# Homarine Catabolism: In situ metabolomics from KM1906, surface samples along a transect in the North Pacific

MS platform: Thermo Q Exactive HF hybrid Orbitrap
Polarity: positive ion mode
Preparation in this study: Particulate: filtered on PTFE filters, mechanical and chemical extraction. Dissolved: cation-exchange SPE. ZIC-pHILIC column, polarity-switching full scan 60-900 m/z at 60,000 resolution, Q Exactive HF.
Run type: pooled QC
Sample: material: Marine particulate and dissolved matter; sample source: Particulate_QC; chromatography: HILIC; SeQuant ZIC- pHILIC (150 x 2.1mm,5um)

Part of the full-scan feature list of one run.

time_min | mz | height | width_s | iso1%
5.32 | 232.129 | 3.1e4 | 26 | -
5.32 | 437.346 | 3.0e4 | 38 | -
5.33 | 286.213 | 3.7e4 | 35 | -
5.33 | 101.071 | 3.6e4 | 56 | -
5.33 | 230.175 | 3.4e4 | 39 | -
5.33 | 382.083 | 3.1e4 | 44 | -
5.33 | 144.077 | 2.9e4 | 26 | -
5.36 | 258.145 | 3.5e4 | 14 | -
5.36 | 170.154 | 3.1e4 | 28 | -
5.38 | 171.138 | 5.3e4 | 7 | -
5.38 | 105.034 | 4.2e4 | 8 | -
5.41 | 60.064 | 1.4e5 | 219 | -
5.41 | 336.326 | 8.6e4 | 187 | -
5.41 | 255.145 | 5.7e4 | 13 | -
5.41 | 212.165 | 4.2e4 | 16 | -
5.41 | 77.039 | 3.2e4 | 22 | -
5.41 | 127.087 | 3.2e4 | 56 | -
5.42 | 161.092 | 1.5e5 | 129 | -
5.42 | 424.264 | 9.4e4 | 165 | -
5.42 | 194.068 | 7.3e4 | 8 | -
5.42 | 170.060 | 6.0e4 | 12 | -
5.44 | 98.091 | 1.3e5 | 5 | -
5.44 | 520.355 | 5.6e4 | 14 | -
5.44 | 185.173 | 4.4e4 | 16 | -
5.45 | 75.100 | 2.2e5 | 274 | -
5.45 | 227.284 | 8.7e4 | 11 | -
5.45 | 357.099 | 5.0e4 | 16 | -
5.45 | 215.106 | 4.7e4 | 8 | -
5.47 | 176.035 | 8.2e4 | 14 | -
5.47 | 124.044 | 4.8e4 | 21 | -
5.48 | 94.546 | 9.8e4 | 11 | -
5.50 | 156.049 | 1.0e5 | 17 | -
5.50 | 230.140 | 9.5e4 | 269 | -
5.51 | 138.477 | 1.0e5 | 6 | -
5.51 | 127.073 | 8.5e4 | 7 | -
5.53 | 102.034 | 8.8e4 | 11 | -
5.53 | 253.118 | 7.2e4 | 49 | -
5.55 | 257.117 | 1.2e5 | 15 | -
5.55 | 125.108 | 7.2e4 | 6 | -
5.56 | 312.041 | 1.7e5 | 156 | -
5.56 | 358.201 | 1.3e5 | 97 | -
5.56 | 79.042 | 7.6e4 | 9 | -
5.56 | 91.042 | 7.3e4 | 32 | -
5.57 | 144.084 | 1.8e5 | 11 | -
5.57 | 137.936 | 8.5e4 | 19 | -
5.57 | 215.088 | 7.5e4 | 9 | -
5.59 | 87.092 | 2.4e5 | 68 | -
5.59 | 197.112 | 2.1e5 | 23 | -
5.59 | 138.477 | 1.3e5 | 10 | -
5.59 | 161.096 | 7.2e4 | 22 | -
5.61 | 368.425 | 1.3e5 | 16 | -
5.61 | 492.324 | 1.3e5 | 27 | -
5.61 | 289.249 | 1.1e5 | 78 | -
5.61 | 275.103 | 1.0e5 | 11 | -
5.61 | 107.071 | 9.1e4 | 8 | -
5.62 | 141.510 | 1.2e5 | 17 | -
5.64 | 144.085 | 2.1e5 | 20 | -
5.64 | 391.284 | 1.9e5 | 396 | -
5.64 | 227.280 | 1.7e5 | 28 | -
5.64 | 278.122 | 1.0e5 | 10 | -
5.64 | 138.175 | 7.5e4 | 21 | -
5.65 | 93.041 | 1.3e5 | 15 | -
5.65 | 96.077 | 1.1e5 | 19 | -
5.65 | 95.069 | 9.0e4 | 23 | -
5.65 | 398.994 | 6.6e4 | 8 | -
5.67 | 196.004 | 1.9e5 | 16 | -
5.68 | 93.058 | 1.2e5 | 22 | -
5.68 | 436.343 | 9.6e4 | 39 | -
5.68 | 79.042 | 9.1e4 | 16 | -
5.70 | 78.035 | 1.8e5 | 21 | -
5.70 | 336.326 | 1.0e5 | 9 | -
5.70 | 230.248 | 9.9e4 | 16 | -
5.70 | 285.200 | 7.7e4 | 7 | -
5.71 | 219.080 | 1.4e5 | 18 | -
5.71 | 187.108 | 1.4e5 | 105 | -
5.71 | 91.030 | 1.3e5 | 289 | -
5.71 | 168.088 | 1.2e5 | 22 | -
5.71 | 208.127 | 1.0e5 | 67 | -
5.71 | 212.074 | 9.1e4 | 102 | -
5.71 | 180.160 | 9.0e4 | 11 | -
5.71 | 135.102 | 6.8e4 | 31 | -
5.73 | 431.385 | 1.3e5 | 245 | -
5.73 | 140.950 | 7.6e4 | 21 | -
5.74 | 176.018 | 1.6e5 | 15 | -
5.74 | 137.635 | 1.3e5 | 22 | -
5.74 | 138.477 | 1.2e5 | 6 | -
5.74 | 140.640 | 1.2e5 | 22 | -
5.74 | 340.268 | 9.0e4 | 43 | -
5.76 | 81.045 | 1.7e5 | 436 | -
5.76 | 253.093 | 1.5e5 | 21 | -
5.76 | 144.087 | 1.0e5 | 16 | -
5.76 | 141.510 | 9.6e4 | 7 | -
5.76 | 141.139 | 7.9e4 | 91 | -
5.76 | 165.068 | 7.5e4 | 13 | -
5.79 | 75.056 | 1.3e5 | 18 | -
5.79 | 290.269 | 8.2e4 | 16 | -
5.80 | 138.141 | 9.8e4 | 14 | -
5.80 | 220.133 | 7.4e4 | 73 | -
5.80 | 140.107 | 6.0e4 | 10 | -
5.80 | 140.143 | 5.3e4 | 11 | -
5.80 | 216.095 | 4.5e4 | 11 | -
5.82 | 391.961 | 6.6e4 | 39 | -
5.82 | 261.121 | 5.9e4 | 35 | -
5.85 | 166.098 | 1.3e5 | 316 | -
5.85 | 228.232 | 5.6e4 | 8 | -
5.85 | 94.546 | 5.6e4 | 13 | -
5.85 | 398.994 | 5.1e4 | 8 | -
5.85 | 153.074 | 4.2e4 | 11 | -
5.87 | 143.154 | 6.6e4 | 20 | -
5.87 | 313.996 | 6.0e4 | 33 | -
5.87 | 106.053 | 5.5e4 | 10 | -
5.87 | 140.126 | 5.2e4 | 94 | -
5.87 | 158.165 | 4.6e4 | 21 | -
5.88 | 139.988 | 6.1e4 | 91 | -
5.88 | 411.990 | 4.6e4 | 14 | -
5.88 | 193.002 | 4.2e4 | 11 | -
5.88 | 188.128 | 4.2e4 | 41 | -
5.90 | 100.113 | 1.3e5 | 189 | -
5.90 | 343.296 | 1.0e5 | 52 | -
5.90 | 218.139 | 9.8e4 | 34 | -
5.90 | 198.185 | 4.6e4 | 52 | -
5.90 | 493.328 | 4.0e4 | 7 | -
5.91 | 354.099 | 1.2e5 | 42 | -
5.91 | 285.200 | 6.4e4 | 68 | -
5.91 | 339.088 | 4.7e4 | 6 | -
5.91 | 234.134 | 4.2e4 | 10 | -
5.91 | 99.093 | 3.5e4 | 6 | -
5.93 | 89.080 | 4.3e4 | 91 | -
5.93 | 182.118 | 3.3e4 | 17 | -
5.93 | 245.194 | 3.2e4 | 15 | -
5.94 | 105.070 | 3.9e4 | 15 | -
5.94 | 170.027 | 3.7e4 | 72 | -
5.97 | 147.080 | 3.9e4 | 12 | -
5.97 | 128.107 | 3.3e4 | 52 | -
5.99 | 275.075 | 3.2e4 | 14 | -
6.00 | 278.117 | 7.7e4 | 31 | -
6.00 | 136.022 | 6.9e4 | 88 | -
6.00 | 227.212 | 5.5e4 | 42 | -
6.00 | 122.097 | 4.8e4 | 87 | -
6.00 | 241.059 | 3.8e4 | 62 | -
6.00 | 233.112 | 3.3e4 | 57 | -
6.00 | 87.056 | 3.3e4 | 8 | -
6.02 | 241.155 | 1.2e5 | 164 | -
6.02 | 85.077 | 6.1e4 | 74 | -
6.02 | 464.374 | 4.2e4 | 43 | -
6.03 | 371.327 | 4.6e4 | 30 | -
6.03 | 210.197 | 3.2e4 | 53 | -
6.05 | 195.027 | 7.3e4 | 29 | -
6.06 | 227.103 | 3.8e4 | 38 | -
6.06 | 332.186 | 3.3e4 | 22 | -
6.06 | 144.077 | 2.9e4 | 20 | -
6.08 | 343.150 | 1.4e5 | 41 | -
6.08 | 227.183 | 4.8e4 | 60 | -
6.08 | 126.075 | 2.9e4 | 43 | -
6.11 | 171.138 | 3.7e4 | 59 | -
6.11 | 312.229 | 3.0e4 | 29 | -
6.17 | 294.952 | 4.3e4 | 34 | -
6.19 | 103.051 | 3.0e4 | 19 | -
6.22 | 126.078 | 4.5e4 | 19 | -
6.23 | 62.982 | 3.3e4 | 30 | -
6.25 | 98.091 | 1.2e5 | 28 | -
6.26 | 192.123 | 1.6e5 | 26 | -
6.33 | 95.050 | 5.9e4 | 57 | -
6.33 | 271.275 | 5.2e4 | 51 | -
6.33 | 227.279 | 3.2e4 | 29 | -
6.34 | 112.051 | 2.0e5 | 9 | -
6.34 | 186.113 | 7.8e4 | 26 | -
6.34 | 227.175 | 4.2e4 | 14 | -
6.37 | 155.082 | 1.1e5 | 23 | -
6.37 | 210.135 | 3.3e4 | 23 | -
6.37 | 325.081 | 3.1e4 | 9 | -
6.39 | 188.092 | 1.4e5 | 23 | -
6.39 | 208.170 | 4.0e4 | 56 | -
6.39 | 183.102 | 3.3e4 | 33 | -
6.39 | 158.137 | 3.0e4 | 43 | -
6.40 | 94.546 | 6.3e4 | 22 | -
6.42 | 104.037 | 3.5e4 | 38 | -
6.45 | 111.056 | 3.8e4 | 57 | -
6.47 | 240.109 | 6.5e4 | 25 | -
6.48 | 170.970 | 1.2e5 | 48 | -
6.48 | 427.141 | 4.0e4 | 35 | -
6.48 | 165.071 | 3.3e4 | 22 | -
6.48 | 286.117 | 3.0e4 | 19 | -
6.48 | 313.176 | 2.9e4 | 49 | -
6.50 | 99.056 | 7.8e4 | 33 | -
6.50 | 142.086 | 3.6e4 | 40 | -
6.51 | 233.121 | 9.9e4 | 25 | -
6.53 | 159.028 | 6.9e4 | 27 | -
6.53 | 195.088 | 4.2e4 | 38 | -
6.56 | 148.097 | 4.3e4 | 35 | -
6.57 | 85.133 | 1.7e5 | 4 | -
6.57 | 138.043 | 1.0e5 | 23 | -
6.59 | 112.076 | 9.3e4 | 56 | -
6.59 | 268.141 | 3.3e4 | 17 | -
6.60 | 229.199 | 3.1e4 | 19 | -
6.62 | 368.098 | 3.2e4 | 53 | -
6.64 | 382.083 | 1.2e5 | 30 | -
6.64 | 202.144 | 3.6e4 | 52 | -
6.65 | 191.164 | 3.2e4 | 47 | -
6.67 | 224.128 | 4.5e4 | 16 | -
6.67 | 243.207 | 3.7e4 | 15 | -
6.67 | 425.267 | 3.0e4 | 15 | -
6.68 | 130.159 | 2.2e5 | 45 | -
6.68 | 141.113 | 1.1e5 | 61 | -
6.68 | 130.050 | 8.1e4 | 17 | -
6.68 | 364.136 | 5.9e4 | 20 | -
6.68 | 89.060 | 3.2e4 | 49 | -
6.68 | 369.429 | 3.1e4 | 28 | -
6.70 | 236.125 | 3.8e4 | 23 | -
6.70 | 310.140 | 3.3e4 | 8 | -
6.71 | 94.041 | 5.9e4 | 39 | -
6.73 | 112.062 | 1.0e5 | 20 | -
6.73 | 113.048 | 1.0e5 | 10 | -
6.73 | 257.153 | 3.4e4 | 28 | -
6.73 | 108.081 | 3.3e4 | 8 | -
6.74 | 69.045 | 8.1e4 | 97 | -
6.74 | 478.079 | 5.7e4 | 16 | -
6.74 | 236.074 | 4.2e4 | 16 | -
6.74 | 157.170 | 3.0e4 | 16 | -
6.74 | 84.045 | 3.0e4 | 52 | -
6.76 | 142.123 | 5.4e4 | 88 | -
6.76 | 523.137 | 4.9e4 | 18 | -
6.76 | 270.038 | 3.5e4 | 49 | -
6.76 | 275.091 | 3.4e4 | 31 | -
6.76 | 93.045 | 3.4e4 | 19 | -
6.76 | 159.031 | 3.2e4 | 20 | -
6.77 | 225.207 | 1.6e5 | 87 | -
6.77 | 165.067 | 1.2e5 | 20 | -
6.77 | 191.103 | 8.2e4 | 46 | -
6.77 | 250.080 | 6.0e4 | 13 | -
6.77 | 315.301 | 5.9e4 | 74 | -
6.77 | 128.071 | 5.6e4 | 39 | -
6.77 | 96.056 | 3.7e4 | 12 | -
6.77 | 238.108 | 3.6e4 | 14 | -
6.77 | 204.079 | 3.6e4 | 15 | -
6.77 | 219.048 | 3.2e4 | 30 | -
6.79 | 196.064 | 4.4e4 | 13 | -
6.79 | 239.149 | 3.0e4 | 27 | -
6.80 | 113.048 | 1.1e5 | 7 | -
6.80 | 125.108 | 6.5e4 | 91 | -
6.80 | 186.089 | 3.5e4 | 16 | -
6.82 | 329.280 | 6.7e4 | 52 | -
6.82 | 400.039 | 4.2e4 | 24 | -
6.82 | 123.055 | 3.8e4 | 19 | -
6.83 | 98.091 | 7.4e4 | 4 | -
6.83 | 273.127 | 4.9e4 | 70 | -
6.83 | 216.096 | 4.5e4 | 30 | -
6.83 | 219.009 | 4.4e4 | 24 | -
6.83 | 84.081 | 4.2e4 | 43 | -
6.85 | 286.213 | 4.5e4 | 26 | -
6.85 | 319.140 | 4.3e4 | 22 | -
6.85 | 213.137 | 3.8e4 | 16 | -
6.85 | 123.021 | 3.8e4 | 20 | -
6.85 | 101.060 | 3.3e4 | 18 | -
6.85 | 110.060 | 3.2e4 | 35 | -
6.85 | 330.264 | 3.0e4 | 52 | -
6.86 | 104.053 | 1.2e5 | 29 | -
6.86 | 107.072 | 1.0e5 | 20 | -
6.86 | 171.084 | 6.5e4 | 35 | -
6.86 | 284.295 | 2.9e4 | 12 | -
6.88 | 113.000 | 6.3e4 | 15 | -
6.88 | 131.163 | 4.7e4 | 19 | -
6.88 | 422.111 | 3.0e4 | 10 | -
6.89 | 231.029 | 1.1e5 | 28 | -
6.89 | 77.073 | 8.1e4 | 18 | -
6.89 | 155.073 | 6.7e4 | 32 | -
6.89 | 195.123 | 4.9e4 | 24 | -
6.89 | 387.272 | 4.0e4 | 31 | -
6.89 | 245.051 | 3.9e4 | 6 | -
6.89 | 178.123 | 3.4e4 | 17 | -
6.89 | 117.103 | 3.1e4 | 23 | -
6.91 | 95.025 | 2.3e5 | 163 | -
6.91 | 141.113 | 1.3e5 | 12 | -
6.91 | 86.130 | 1.2e5 | 9 | -
6.91 | 227.277 | 6.6e4 | 30 | -
6.91 | 301.140 | 6.2e4 | 21 | -
6.91 | 128.076 | 5.9e4 | 14 | -
6.91 | 419.316 | 4.1e4 | 24 | -
6.91 | 242.223 | 3.6e4 | 16 | -
6.91 | 114.055 | 3.5e4 | 44 | -
6.92 | 169.153 | 1.2e5 | 18 | -
6.92 | 228.227 | 9.0e4 | 14 | -
6.92 | 198.088 | 5.7e4 | 21 | -
6.92 | 78.081 | 4.8e4 | 15 | -
6.92 | 232.129 | 4.6e4 | 71 | -
6.92 | 111.039 | 4.5e4 | 33 | -
6.92 | 244.118 | 4.2e4 | 24 | -
6.92 | 82.053 | 3.1e4 | 9 | -
6.94 | 216.227 | 1.7e5 | 12 | -
6.94 | 118.052 | 1.3e5 | 5 | -
6.94 | 154.081 | 8.8e4 | 34 | -
6.94 | 98.090 | 7.9e4 | 7 | -
6.94 | 399.146 | 7.6e4 | 17 | -
6.94 | 104.107 | 5.0e4 | 28 | -
6.94 | 66.035 | 4.7e4 | 31 | -
6.94 | 133.108 | 4.2e4 | 8 | -
6.94 | 126.159 | 4.2e4 | 21 | -
6.94 | 384.359 | 3.8e4 | 26 | -
6.95 | 339.141 | 2.4e5 | 10 | -
6.95 | 384.110 | 2.2e5 | 17 | -
6.95 | 207.170 | 8.6e4 | 13 | -
6.95 | 87.137 | 8.4e4 | 18 | -
6.95 | 225.199 | 7.2e4 | 32 | -
6.95 | 359.265 | 6.1e4 | 20 | -
6.95 | 219.170 | 6.0e4 | 11 | -
6.95 | 173.129 | 4.2e4 | 40 | -
6.95 | 377.054 | 3.9e4 | 16 | -
6.95 | 101.071 | 3.0e4 | 25 | -
6.97 | 401.125 | 2.0e5 | 15 | -
6.97 | 408.202 | 1.0e5 | 15 | -
6.97 | 382.130 | 9.2e4 | 34 | -
6.97 | 403.058 | 5.8e4 | 35 | -
6.97 | 170.118 | 5.4e4 | 34 | -
6.97 | 198.113 | 5.2e4 | 29 | -
6.97 | 411.990 | 3.9e4 | 6 | -
6.98 | 86.130 | 1.7e5 | 12 | -
6.98 | 326.057 | 1.6e5 | 19 | -
6.98 | 268.104 | 1.2e5 | 6 | -
6.98 | 94.546 | 1.1e5 | 14 | -
6.98 | 216.142 | 4.3e4 | 28 | -
7.00 | 161.204 | 9.7e4 | 13 | -
7.00 | 318.112 | 5.6e4 | 45 | -
7.00 | 411.185 | 5.4e4 | 15 | -
7.00 | 283.129 | 5.3e4 | 29 | -
7.00 | 84.929 | 4.5e4 | 13 | -
7.00 | 105.034 | 3.7e4 | 20 | -
7.01 | 98.091 | 6.7e4 | 5 | -
7.01 | 475.298 | 4.2e4 | 24 | -
7.03 | 139.030 | 7.2e4 | 12 | -
7.03 | 84.064 | 6.6e4 | 34 | -
7.03 | 126.066 | 5.7e4 | 26 | -
7.03 | 77.082 | 4.7e4 | 7 | -
7.03 | 158.075 | 3.6e4 | 8 | -
7.04 | 412.087 | 4.6e4 | 12 | -
7.04 | 77.039 | 3.4e4 | 21 | -
7.04 | 64.017 | 3.1e4 | 7 | -
7.06 | 146.980 | 2.3e5 | 146 | -
7.06 | 223.094 | 2.1e5 | 10 | -
7.06 | 99.025 | 1.5e5 | 12 | -
7.06 | 367.029 | 1.2e5 | 15 | -
7.06 | 113.048 | 1.2e5 | 19 | -
7.06 | 186.039 | 5.0e4 | 21 | -
7.06 | 166.072 | 3.8e4 | 12 | -
7.06 | 217.118 | 3.8e4 | 57 | -
7.06 | 425.267 | 3.5e4 | 10 | -
7.06 | 73.065 | 3.4e4 | 15 | -
7.07 | 158.101 | 1.5e5 | 20 | -
7.07 | 94.546 | 1.1e5 | 12 | -
7.07 | 105.074 | 9.4e4 | 67 | -
7.07 | 82.053 | 4.3e4 | 10 | -
7.07 | 185.165 | 3.6e4 | 4 | -
7.07 | 134.033 | 3.4e4 | 11 | -
7.09 | 165.071 | 7.0e4 | 31 | -
7.09 | 232.093 | 6.0e4 | 11 | -
7.09 | 362.031 | 4.1e4 | 15 | -
7.10 | 116.045 | 5.8e4 | 18 | -
7.10 | 226.107 | 3.8e4 | 13 | -
7.10 | 196.108 | 3.1e4 | 7 | -
7.12 | 99.038 | 8.1e4 | 14 | -
7.12 | 680.481 | 3.8e4 | 10 | -
7.12 | 66.035 | 3.5e4 | 12 | -
7.12 | 84.012 | 3.2e4 | 5 | -
7.13 | 361.161 | 2.2e5 | 18 | 20
7.13 | 103.087 | 4.1e4 | 20 | -
7.15 | 227.279 | 5.8e4 | 7 | -
7.15 | 98.091 | 5.8e4 | 15 | -
7.15 | 708.512 | 4.4e4 | 12 | -
7.15 | 273.254 | 3.3e4 | 5 | -
7.15 | 183.102 | 3.3e4 | 11 | -
7.16 | 130.086 | 1.3e5 | 23 | -
7.16 | 142.080 | 8.2e4 | 6 | -
7.16 | 210.197 | 3.6e4 | 12 | -
7.16 | 419.316 | 3.2e4 | 9 | -
7.16 | 313.996 | 3.2e4 | 8 | -
7.16 | 157.170 | 3.1e4 | 5 | -
7.18 | 199.169 | 3.8e4 | 6 | -
7.18 | 258.206 | 3.7e4 | 15 | -
7.18 | 400.039 | 3.2e4 | 6 | -
7.18 | 338.056 | 3.2e4 | 9 | -
7.18 | 96.056 | 3.0e4 | 6 | -
7.20 | 112.062 | 6.4e4 | 12 | -
7.20 | 192.102 | 5.0e4 | 17 | -
7.20 | 64.017 | 3.5e4 | 9 | -
7.20 | 226.053 | 3.5e4 | 17 | -
7.20 | 332.186 | 3.2e4 | 5 | -
7.21 | 174.113 | 1.1e5 | 22 | -
7.21 | 170.027 | 3.7e4 | 10 | -
7.21 | 89.060 | 3.5e4 | 11 | -
7.23 | 282.120 | 7.7e4 | 19 | -
7.23 | 84.081 | 5.6e4 | 15 | -
7.23 | 145.061 | 5.5e4 | 13 | -
7.23 | 195.088 | 4.8e4 | 21 | -
7.23 | 159.030 | 4.5e4 | 11 | -
7.23 | 286.213 | 4.3e4 | 13 | -
7.23 | 211.108 | 3.8e4 | 11 | -
7.23 | 106.053 | 3.7e4 | 11 | -
7.23 | 246.145 | 3.2e4 | 5 | -
7.24 | 163.116 | 7.8e4 | 19 | -
7.24 | 191.111 | 7.4e4 | 19 | -
7.24 | 151.097 | 4.0e4 | 10 | -
